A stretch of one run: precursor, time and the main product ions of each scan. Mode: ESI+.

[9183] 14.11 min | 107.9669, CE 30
intense	53.039 53.901 80.049

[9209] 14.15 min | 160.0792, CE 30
intense	218.788 240.269 431.997 524.399 1096.299 1133.846 1514.955 1707.156 2593.223

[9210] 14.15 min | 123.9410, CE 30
intense	51.947

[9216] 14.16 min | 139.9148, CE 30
intense	52.786 61.620 62.099 62.972 110.034

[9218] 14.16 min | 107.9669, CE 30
intense	67.969 69.199 81.219

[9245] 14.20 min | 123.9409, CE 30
intense	55.291 56.106 61.363 74.553 122.050

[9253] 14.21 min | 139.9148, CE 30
intense	59.929 65.096 77.084

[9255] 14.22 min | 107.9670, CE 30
intense	52.281 57.743 80.050 87.283

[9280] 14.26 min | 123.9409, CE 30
intense	124.039 124.087
moderate	124.077 124.113

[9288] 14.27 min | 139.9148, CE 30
intense	57.748 99.872

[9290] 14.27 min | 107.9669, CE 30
intense	55.915 96.086

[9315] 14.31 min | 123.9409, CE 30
intense	82.041 83.061 96.045

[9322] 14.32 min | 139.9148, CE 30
intense	60.446 116.972

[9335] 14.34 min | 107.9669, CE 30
intense	60.504 66.580 70.790 78.354

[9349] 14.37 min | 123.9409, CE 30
intense	96.044

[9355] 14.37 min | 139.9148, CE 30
intense	51.882 64.206 64.311 100.551 102.794 105.081 116.972

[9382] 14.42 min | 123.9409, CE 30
intense	94.899 96.044 98.105

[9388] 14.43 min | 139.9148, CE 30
intense	76.763 78.948 116.972

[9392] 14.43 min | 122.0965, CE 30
intense	122.096
faint	83.094

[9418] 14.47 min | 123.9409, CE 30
intense	124.040 124.087
moderate	124.077 124.112

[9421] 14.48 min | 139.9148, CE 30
intense	50.666 84.200 85.143 100.655 116.971 118.813

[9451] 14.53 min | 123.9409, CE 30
intense	121.964

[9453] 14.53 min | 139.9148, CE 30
intense	71.760 81.797 116.972 119.993

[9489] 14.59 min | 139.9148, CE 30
intense	65.849 73.719 116.972 121.906 126.424 134.418

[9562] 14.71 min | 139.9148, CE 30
intense	65.750 71.182 93.212

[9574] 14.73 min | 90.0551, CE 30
intense	72.081 90.055

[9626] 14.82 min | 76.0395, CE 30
intense	71.753 76.040

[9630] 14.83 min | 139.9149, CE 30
intense	51.958 54.041 66.997 82.035

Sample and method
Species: Arabidopsis thaliana
Instrument: Thermo Q Exactive HF hybrid Orbitrap
Material: plant tissue
Method: HILIC amide, positive mode
Project: Arabidopsis Nit1 knockout metabolomics
Repository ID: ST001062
